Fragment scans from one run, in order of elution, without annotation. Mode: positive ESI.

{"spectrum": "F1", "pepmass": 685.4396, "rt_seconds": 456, "mz": [685.4379,683.4390,683.1221,682.7850,682.4503,682.1163,667.4420,661.0928,660.7626,660.4282,660.1022,659.4619,658.7831,658.4459,658.1093,647.3592,629.7646,629.4250,629.0906,628.7570,628.4176,628.0860,623.4148,610.0793,609.7424,609.4127,520.2606,519.2580,268.9788,186.9704,184.8617,176.0428,104.9558], "intensity": [100,2,2,4,5,3,1,1,1,2,1,1,2,2,3,1,2,3,7,9,1,1,1,1,2,2,1,3,1,2,1,1,2]}

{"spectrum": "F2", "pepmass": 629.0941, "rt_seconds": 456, "mz": [629.0935,627.4176,626.0650,621.4172,610.4186,610.0798,609.7439,609.4105,608.7377,467.3030,104.9565], "intensity": [100,1,1,1,2,4,5,7,1,1,1]}

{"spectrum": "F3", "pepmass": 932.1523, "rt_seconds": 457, "mz": [932.1520,930.6400,907.6083,907.2842,906.9498,906.6091,906.2749,904.6315,904.1321,903.6287,903.1308,902.6296,902.1298,901.6239,877.5949,877.2688,876.9257,873.5897,873.2567,872.9242,872.5903,872.2527,858.2538,843.2387,824.2282,823.8885,809.8832,809.5583,809.2169,808.8773,808.0660,807.5645,807.0630,806.5591,268.9821,117.0557], "intensity": [100,12,1,2,2,4,3,1,3,11,25,28,1,1,2,3,2,1,4,6,6,5,1,1,1,2,1,1,1,1,2,3,5,8,1,1]}

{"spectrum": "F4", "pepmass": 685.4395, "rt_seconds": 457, "mz": [685.4395,683.4487,683.1275,682.9398,682.7808,682.6752,682.4437,682.1167,663.1253,660.7581,660.4260,660.0936,659.1096,658.7708,658.4453,658.1107,648.3583,647.3665,630.0966,629.7632,629.4257,629.0935,628.7591,628.4211,628.0917,610.4149,610.0743,609.7397,609.4128,520.2595,519.2594,266.8705,186.9739,184.8638], "intensity": [100,2,2,1,4,1,3,2,1,1,1,1,1,1,2,1,1,2,1,2,6,10,10,1,1,1,2,1,1,2,5,1,1,1]}

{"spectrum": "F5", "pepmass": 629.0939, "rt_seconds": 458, "mz": [629.0935,627.4127,610.4118,610.0834,609.7469,609.4120,447.2886,389.2388,117.0562], "intensity": [100,1,1,2,3,5,1,1,1]}

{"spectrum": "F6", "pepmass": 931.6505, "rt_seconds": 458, "mz": [931.6496,907.6142,907.2841,906.9469,906.6162,906.2734,904.1313,903.6354,903.1321,902.6307,901.6180,895.1100,877.9312,877.5965,877.2625,876.9292,873.6036,873.2590,872.9199,872.5873,872.2590,857.5927,843.2412,837.0841,836.5837,836.0886,809.5484,809.2128,808.8784,808.0641,807.5631,807.0604,806.5604,186.0985,175.1085,117.0564], "intensity": [100,1,1,3,2,3,2,3,9,13,1,1,2,2,2,2,1,3,3,6,3,1,1,1,1,1,1,2,1,2,3,5,5,1,1,1]}

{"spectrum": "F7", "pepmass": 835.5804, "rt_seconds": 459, "mz": [835.5814,833.8888,833.5703,812.0678,811.8055,811.5661,811.3094,811.0557,810.2176,809.8866,809.5479,809.2157,808.8784,808.0630,807.5628,807.0607,806.5593,800.5587,797.0513,796.7975,796.5489,794.5404,794.2051,780.1947,779.8696,779.5226,776.1884,775.8593,775.5277,775.1907,774.8541,766.5549,760.1751,686.4391,685.4380,157.0935], "intensity": [100,1,2,2,2,4,3,1,2,3,8,8,4,2,9,24,37,1,2,1,1,1,1,1,3,2,1,4,6,6,4,1,1,1,3,1]}

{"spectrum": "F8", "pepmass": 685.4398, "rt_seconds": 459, "mz": [685.4388,683.7923,683.4665,683.1243,682.7890,682.6926,682.4504,682.1137,663.7865,663.4438,663.1159,662.7817,660.7682,660.0887,658.7769,658.4495,658.1069,657.4408,648.3652,647.3687,629.7632,629.4240,629.0920,628.7594,628.4263,628.0892,609.4132,520.2647,519.2580,268.9811,209.9263,186.9709,104.9557], "intensity": [100,1,2,1,2,1,3,1,1,1,1,2,1,1,1,2,2,1,1,3,2,5,14,11,1,2,1,1,4,1,1,1,2]}

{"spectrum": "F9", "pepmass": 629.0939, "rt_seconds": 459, "mz": [629.0931,627.4230,610.4158,610.0811,609.7461,609.4125,447.2885,175.1054,117.0563], "intensity": [100,1,1,1,2,2,1,1,1]}

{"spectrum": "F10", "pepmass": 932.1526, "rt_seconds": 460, "mz": [932.1501,930.6417,907.6178,907.2787,906.9459,906.6069,906.2726,904.1375,903.6325,903.1317,902.6307,902.1206,901.6135,877.9344,877.5959,877.2625,876.9254,873.2520,872.9209,872.5851,872.2527,858.5814,857.9142,857.5839,843.5753,843.2394,835.5781,809.5413,808.0585,807.5623,807.0590,806.5571,233.1540,186.0986,175.1072,117.0553], "intensity": [100,11,1,2,1,2,2,1,3,7,8,1,1,1,2,3,3,2,2,2,2,1,1,1,1,1,1,1,1,3,3,5,1,1,1,1]}

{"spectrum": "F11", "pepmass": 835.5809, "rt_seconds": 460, "mz": [835.5803,833.8940,833.5717,814.5490,813.8838,812.0679,811.8156,811.5651,811.3130,810.2194,809.8833,809.5488,809.2121,808.8807,808.0662,807.5608,807.0604,806.5583,800.5564,797.0579,796.7974,794.5395,780.5269,780.1909,779.8612,779.5277,776.1991,775.8564,775.5305,775.1892,774.8594,686.4407,685.4384,215.1405,157.0945,99.0430], "intensity": [100,1,2,1,1,1,2,2,2,2,3,7,8,3,1,6,18,28,1,1,1,1,1,1,1,2,1,1,4,4,4,1,3,1,2,1]}

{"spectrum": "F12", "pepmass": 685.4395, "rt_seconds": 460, "mz": [685.4380,683.7883,683.4686,683.1195,682.7913,682.4557,682.1228,663.4467,663.1176,662.7825,660.4236,660.0975,658.7909,658.4454,658.1132,657.4340,648.3655,647.3619,643.4263,636.0826,630.0982,629.7584,629.4257,629.0935,628.7582,628.4160,628.0886,520.2593,519.2557,196.9644,186.9693,172.9539,104.9552], "intensity": [100,1,1,1,1,2,1,1,2,1,1,1,1,2,1,1,1,5,1,1,1,3,7,13,14,2,2,1,4,1,2,1,2]}

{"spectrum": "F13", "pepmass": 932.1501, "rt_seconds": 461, "mz": [932.1501,930.6404,911.2805,907.2780,906.9473,906.6152,906.2783,903.6324,903.1280,902.6291,901.6161,895.1054,894.6173,891.9407,877.9332,877.5924,877.2583,876.9259,872.9221,872.5878,872.2477,858.5896,858.0926,857.9194,857.5798,843.5711,842.9095,835.5818,809.2071,807.5615,807.0598,806.5618,175.1092,117.0554], "intensity": [100,9,1,1,2,2,1,1,3,4,1,1,1,1,1,2,3,2,1,1,1,1,1,1,1,1,1,1,1,1,2,3,1,1]}

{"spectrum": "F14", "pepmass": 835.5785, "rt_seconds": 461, "mz": [835.5789,833.8879,833.5568,814.5546,814.2180,813.8848,812.0631,811.8104,811.5591,811.3088,810.2142,809.8844,809.5484,809.2148,808.8789,808.0568,807.5612,807.0597,806.5591,797.3104,797.0484,796.8083,795.5324,794.2079,780.5249,780.1907,779.8572,779.5213,775.8585,775.5201,775.1865,774.8555,686.4340,685.4355,215.1422,157.0928], "intensity": [100,1,1,1,1,1,1,2,3,2,1,2,6,7,3,1,4,11,17,1,1,1,1,1,1,1,2,2,1,2,2,3,1,3,1,2]}

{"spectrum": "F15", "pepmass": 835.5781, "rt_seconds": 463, "mz": [835.5783,833.5563,814.2198,813.8841,813.5490,812.0593,811.8127,811.5614,811.3074,811.0598,810.2133,809.8770,809.5497,809.2083,808.8784,808.0587,807.5625,807.0594,806.5569,797.2960,797.0485,796.8026,795.2694,794.5259,780.5306,780.1932,779.8583,779.5245,775.8557,775.5208,775.1849,774.8527,686.4378,685.4346,206.1147,157.0915], "intensity": [100,2,2,1,1,1,2,2,2,1,1,2,4,4,2,1,3,7,9,1,1,1,1,1,1,1,2,2,1,1,2,2,1,2,1,1]}

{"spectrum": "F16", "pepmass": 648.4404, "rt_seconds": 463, "mz": [648.4388,646.7542,645.4366,645.0989,644.7695,630.0945,629.7606,629.4261,629.0914,628.7554,628.4171,628.0837,624.0781,623.7456,623.4161,525.3370,186.9713,175.1064,172.9522,104.9544], "intensity": [100,1,1,1,1,2,7,12,27,32,3,2,1,1,1,1,1,1,1,1]}

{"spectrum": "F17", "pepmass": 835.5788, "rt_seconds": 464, "mz": [835.5786,833.8919,833.5612,833.3262,833.2295,814.5540,814.2122,813.8849,813.5494,812.0688,811.8121,811.5599,811.3111,810.2183,809.8848,809.5458,809.2125,808.8807,807.5638,807.0591,806.5572,794.8713,794.2004,780.1957,779.8618,779.5279,775.5267,775.1880,774.8540,686.4411,685.4360,157.0938], "intensity": [100,1,1,1,1,1,1,1,1,1,2,2,2,1,1,2,3,1,1,2,3,1,1,1,1,1,1,1,1,1,1,2]}

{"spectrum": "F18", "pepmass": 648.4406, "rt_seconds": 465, "mz": [648.4396,646.7573,630.4311,630.0964,629.7617,629.4253,629.0933,628.7576,628.4230,628.0821,609.4272,608.4252,389.2404,186.9707,175.1052], "intensity": [100,1,1,1,4,9,16,22,1,2,1,1,1,1,1]}

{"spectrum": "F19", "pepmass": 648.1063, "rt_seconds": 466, "mz": [648.1064,644.7723,644.4391,630.0978,629.7607,629.4273,629.0927,628.7573,628.4254,628.0875,608.4225,389.2433,186.9733,117.0577,104.9556], "intensity": [100,1,1,1,4,9,15,14,1,1,2,1,1,1,1]}

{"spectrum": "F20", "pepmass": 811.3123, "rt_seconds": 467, "mz": [811.3116,809.7836,809.5449,809.2117,809.1303,809.0675,808.8776,808.5605,808.0682,807.5651,807.0679,796.8005,794.8780,794.5380,794.2005,785.5315,785.1994,784.8560,780.5385,780.1942,779.8603,773.5136,762.2505,760.8571,760.5140,760.1830,756.1726,755.8362,755.5070,750.8372,747.9892,747.5046,628.7601,583.4007,525.3476,186.9704], "intensity": [100,8,59,65,3,5,53,15,34,49,3,6,7,6,8,6,5,8,5,5,3,3,3,3,4,7,4,5,8,3,3,3,3,3,3,5]}

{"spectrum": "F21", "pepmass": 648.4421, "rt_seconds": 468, "mz": [648.4409,646.7655,630.0956,629.7635,629.4296,629.0925,628.7582,609.4225,608.4193,467.3049,447.2863,175.1061,104.9563], "intensity": [100,1,1,3,5,10,10,1,2,1,1,1,1]}

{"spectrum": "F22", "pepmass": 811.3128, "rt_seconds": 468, "mz": [811.3120,809.7861,809.5494,809.2133,808.8781,808.5712,808.0641,807.5620,807.0550,797.0570,795.2095,794.8810,794.5368,794.2091,789.8768,789.5313,785.5267,785.1982,784.8625,780.5290,780.1959,779.5284,773.5112,773.2682,773.0101,762.5024,760.5167,760.1859,756.5085,756.1783,755.8403,755.4992,750.5031,583.3826,554.3656,512.6690], "intensity": [100,5,46,54,30,12,23,30,3,6,3,3,8,4,4,3,4,4,3,5,6,4,4,3,4,4,4,4,3,3,7,4,3,3,4,3]}

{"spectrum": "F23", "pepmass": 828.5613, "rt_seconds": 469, "mz": [828.5626,826.8290,826.5754,826.3245,826.0729,825.8240,825.5711,824.8026,812.3107,812.0641,811.8135,811.5620,811.3123,811.0591,809.5451,809.2108,808.8803,804.5422,799.8770,787.7675,784.5220,784.2681,780.5323,780.2032,779.8607,779.5281,775.5317,775.1962,774.8597,770.8553,770.5209,770.1854,764.8466,206.1189,177.0930,157.0939], "intensity": [100,8,16,31,42,42,24,2,3,9,11,25,27,16,3,4,3,3,2,2,3,4,3,4,6,7,2,3,3,4,5,6,2,2,3,6]}

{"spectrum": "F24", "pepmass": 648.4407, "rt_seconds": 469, "mz": [648.4401,646.7667,629.7620,629.4258,629.0911,628.7576,609.4263,608.4195,447.2862,409.2585,389.2432,117.0563], "intensity": [100,1,2,2,5,6,1,2,1,1,1,1]}

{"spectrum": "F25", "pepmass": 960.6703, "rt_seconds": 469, "mz": [960.6701,940.6289,940.3018,933.1467,932.6520,932.1515,931.6500,931.1421,930.6293,924.1322,923.6312,911.9561,911.6158,911.2856,910.9433,896.9423,896.6115,896.2767,880.6136,878.2705,877.9337,877.6018,877.2625,876.9268,866.1010,865.6039,865.0977,862.5810,843.5720,843.2358,842.9127,837.0876,836.5795,836.0837,835.5783,186.0982], "intensity": [100,1,1,3,5,14,20,1,1,1,2,2,2,3,2,2,2,1,1,1,2,2,3,2,2,2,2,1,1,2,2,2,6,8,7,2]}

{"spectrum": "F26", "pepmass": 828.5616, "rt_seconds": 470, "mz": [828.5626,826.8269,826.5746,826.3243,826.0728,825.8213,825.5712,825.2020,812.3140,812.0622,811.8127,811.5610,811.3101,811.0607,809.2158,808.8755,804.5461,804.1999,787.7587,780.5302,780.1920,779.8669,779.5257,775.5262,775.1857,774.8567,771.2012,770.8541,770.5157,770.1899,765.1784,745.8389,745.5003,648.4375,206.1171,157.0943], "intensity": [100,7,14,34,38,39,25,2,5,7,13,19,29,15,4,3,3,3,2,3,4,9,5,2,3,2,2,2,6,4,3,3,2,2,2,8]}

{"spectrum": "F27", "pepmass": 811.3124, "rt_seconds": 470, "mz": [811.3127,809.7844,809.5442,809.2123,809.0681,808.8768,808.5591,808.0668,807.5599,797.3088,797.0491,796.8044,794.8712,794.5352,794.2049,785.5262,785.1968,784.8607,780.5193,780.1933,779.8643,773.7667,773.2653,773.0198,762.5063,762.2562,760.5134,760.1780,757.5088,756.5110,756.1833,755.8485,755.5096,750.1584,648.7817,496.8224], "intensity": [100,7,25,34,6,20,8,25,23,3,4,3,4,7,5,5,4,3,3,8,6,3,4,3,4,4,6,3,3,3,4,6,7,3,3,3]}

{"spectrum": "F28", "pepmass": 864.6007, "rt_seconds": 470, "mz": [864.6001,862.9198,862.5846,862.2503,861.5830,848.2275,843.9147,843.5714,843.2368,842.9043,837.0848,836.5818,836.0795,835.5799,826.5770,826.3192,826.0739,825.8206,825.5728,822.8226,822.3112,814.5548,814.2202,813.8858,813.5476,811.8134,811.5675,809.5500,809.2147,808.8815,804.5416,781.5668,780.5591,780.1970,779.8660,779.5283], "intensity": [100,25,34,27,1,1,1,4,8,4,2,9,24,35,1,3,3,3,3,1,3,2,4,4,2,1,2,2,3,3,2,5,9,1,2,1]}

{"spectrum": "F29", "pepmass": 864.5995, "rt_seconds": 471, "mz": [864.5989,862.9166,862.5825,862.2498,860.8154,843.5679,843.2380,842.9020,837.0816,836.5796,836.0783,835.5779,833.5549,826.3291,826.0715,825.8190,825.5727,823.0722,822.8157,822.5654,822.3140,814.5480,814.2139,813.8823,813.5504,811.8137,811.5641,809.5449,809.2113,808.8754,804.2004,781.5647,780.5610,780.1944,779.8597,157.0932], "intensity": [100,27,35,22,1,3,4,2,2,6,19,26,2,3,4,3,3,1,1,2,2,2,3,3,4,2,3,1,1,1,1,4,6,1,1,2]}

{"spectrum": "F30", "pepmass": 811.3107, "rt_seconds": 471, "mz": [811.3105,809.7830,809.5435,809.2094,809.0711,808.8776,808.5641,808.0654,807.5644,797.3015,797.0588,794.8637,794.5259,794.2050,789.8649,785.5287,785.1913,784.8673,780.5285,780.2006,779.8589,779.5278,773.5161,773.2577,762.5049,762.2524,760.8469,760.5160,756.1763,755.8400,755.5068,648.7661,648.1029,554.3688,532.0178,493.6576], "intensity": [100,7,20,26,6,13,12,27,24,3,3,3,4,5,3,3,4,3,8,5,4,3,5,5,5,4,3,4,6,5,6,4,4,3,4,3]}

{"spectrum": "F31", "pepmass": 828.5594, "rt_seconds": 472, "mz": [828.5603,826.8241,826.5723,826.3215,826.0723,825.8199,825.5693,825.3107,812.3121,812.0627,811.8124,811.5565,811.3096,811.0613,804.8834,799.8729,799.1989,798.8743,788.2720,787.7655,784.5119,780.1934,779.8624,779.5285,775.5245,775.1844,770.8566,770.5112,770.1783,765.1865,764.8427,648.4432,186.9678,177.0901,157.0942,99.0423], "intensity": [100,11,16,28,43,47,24,3,6,8,16,20,31,16,2,3,3,3,4,3,2,6,7,7,3,3,3,3,3,3,2,2,3,2,6,3]}

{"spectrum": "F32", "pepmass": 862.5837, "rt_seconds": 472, "mz": [862.5831,859.5892,859.3411,859.0958,858.9129,858.8477,858.5990,847.8348,843.5685,843.2384,842.8951,836.5836,836.0768,835.5743,826.3229,826.0735,825.8253,825.5622,823.0740,822.3071,814.2201,813.8815,813.5480,811.8157,811.5559,811.0642,809.2098,804.5416,804.2070,799.2071,781.5662,780.5591,779.8665,779.5273,206.1152,157.0932], "intensity": [100,6,6,14,3,3,9,4,7,6,6,4,7,11,6,6,7,5,3,4,9,14,9,5,5,4,4,4,3,4,8,16,6,4,4,5]}

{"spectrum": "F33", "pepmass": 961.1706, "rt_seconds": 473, "mz": [961.1702,959.6553,932.6524,932.1512,931.6466,924.1326,923.6292,912.2874,911.9481,911.6155,911.2875,910.9481,897.2755,896.9353,896.6051,881.1137,880.6066,877.9306,877.5904,877.2612,876.9199,865.5966,865.0995,864.6002,862.5771,848.2377,847.9161,847.5709,843.2362,837.0784,836.5760,836.0803,835.5748,828.8965,186.0960,175.1058], "intensity": [100,15,2,4,5,1,1,1,1,3,2,2,1,1,2,1,1,1,3,2,2,1,1,1,1,2,1,1,1,1,1,3,3,1,1,1]}

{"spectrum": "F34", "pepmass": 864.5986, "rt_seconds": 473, "mz": [864.5981,863.0925,862.9156,862.5831,862.3444,862.2480,848.5802,847.8340,847.5703,843.5782,843.2326,842.9018,837.0822,836.5816,836.0779,835.5767,833.8976,826.5657,826.3250,826.0679,825.8223,825.5695,822.8160,822.5690,814.8900,814.5456,814.2170,813.8834,813.5466,811.3054,809.5400,781.5588,780.5580,779.8552,779.5270,157.0928], "intensity": [100,1,28,36,2,22,1,1,1,2,2,2,1,5,12,15,1,1,1,2,3,2,1,2,1,2,2,3,3,2,1,2,4,1,1,1]}

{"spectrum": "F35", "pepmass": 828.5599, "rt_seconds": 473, "mz": [828.5607,826.8271,826.5708,826.3234,826.0696,825.8204,825.5689,824.8846,812.5599,812.3126,812.0624,811.8128,811.5594,811.3079,811.0579,804.5356,804.2086,799.8730,799.5461,799.2033,798.8705,788.0202,787.5166,780.5309,780.1972,779.8596,779.5226,775.1821,774.8541,770.1818,765.5247,765.1827,667.4473,648.4395,215.1422,157.0922], "intensity": [100,8,16,32,45,45,28,3,3,5,7,19,22,34,19,4,3,3,4,4,3,4,4,3,7,7,7,4,3,3,3,2,3,3,3,4]}

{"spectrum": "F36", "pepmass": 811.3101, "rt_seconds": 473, "mz": [811.3083,809.7823,809.5449,809.2084,809.0738,808.8727,808.5643,808.0641,807.7606,807.5644,797.5527,797.0453,796.8021,789.8699,789.5333,788.0276,780.5330,780.1945,779.8619,779.5188,773.7644,762.2547,760.5163,756.5061,755.8409,755.5087,728.4913,667.4526,648.4424,648.1057,583.3865,496.3259,473.9708,435.2743,409.2563], "intensity": [100,6,16,14,5,11,14,20,3,19,3,3,4,3,3,3,5,6,4,3,3,3,3,3,6,7,3,3,5,4,5,3,3,4,3]}

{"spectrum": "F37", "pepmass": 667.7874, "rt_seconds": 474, "mz": [667.7863,665.3547,664.6884,664.4433,664.1800,649.4344,649.1062,648.7749,648.4382,648.1035,647.7697,647.4365,583.3851,520.2615,519.2549,438.2781,268.9783,254.9635,186.9704,175.1054,117.0556], "intensity": [100,2,1,1,1,2,7,21,33,48,4,3,1,1,4,1,2,2,1,1,1]}

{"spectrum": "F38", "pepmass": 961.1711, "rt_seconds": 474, "mz": [961.1709,959.6568,932.6466,932.1483,931.6502,930.6335,923.6270,912.2822,911.9432,911.6214,911.2858,910.9453,897.2703,896.9495,896.6137,881.1186,880.6085,877.9265,877.5927,877.2587,876.9313,865.1015,864.5897,862.9225,862.5850,848.2407,847.9144,836.5839,836.0800,835.5889,828.8925,813.8819,779.8658,233.1516,175.1060,117.0556], "intensity": [100,10,1,2,2,1,1,1,1,2,3,2,1,2,2,1,1,1,2,2,2,1,1,1,1,1,1,1,1,2,1,1,1,1,1,1]}

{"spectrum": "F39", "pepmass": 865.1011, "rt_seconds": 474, "mz": [865.1009,863.5853,863.2529,862.9180,862.5839,862.3589,862.2495,862.1119,861.9305,848.2349,847.9076,847.5731,843.2349,842.9040,836.5804,836.0815,835.5779,826.5770,826.3242,826.0754,825.8181,825.5747,822.3192,814.5547,814.2193,813.8842,813.5482,811.8085,811.5590,811.3140,809.2072,804.8685,781.5635,780.5590,779.5254,157.0933], "intensity": [100,10,15,30,31,2,23,1,1,1,3,2,1,1,3,6,10,1,3,2,3,2,2,1,3,3,4,1,1,1,1,1,1,3,2,2]}

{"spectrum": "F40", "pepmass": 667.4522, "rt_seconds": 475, "mz": [667.4527,665.4407,665.3523,664.4379,664.1877,664.1201,663.9384,663.7787,663.4511,649.4362,649.1115,648.7744,648.7137,648.4399,648.1035,647.7697,647.4333,587.5480,519.2567,467.3010,268.9809,254.9620,186.9722,186.0975,172.9509,117.0549], "intensity": [100,1,3,2,2,3,3,2,1,3,8,20,1,27,25,2,3,1,3,1,1,1,1,1,1,1]}

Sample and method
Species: Paenibacillus
Acquired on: impact HD
This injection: medium: Nutrient Broth; material: bacterial culture extract; treatment: no additive; time: 96 h
Data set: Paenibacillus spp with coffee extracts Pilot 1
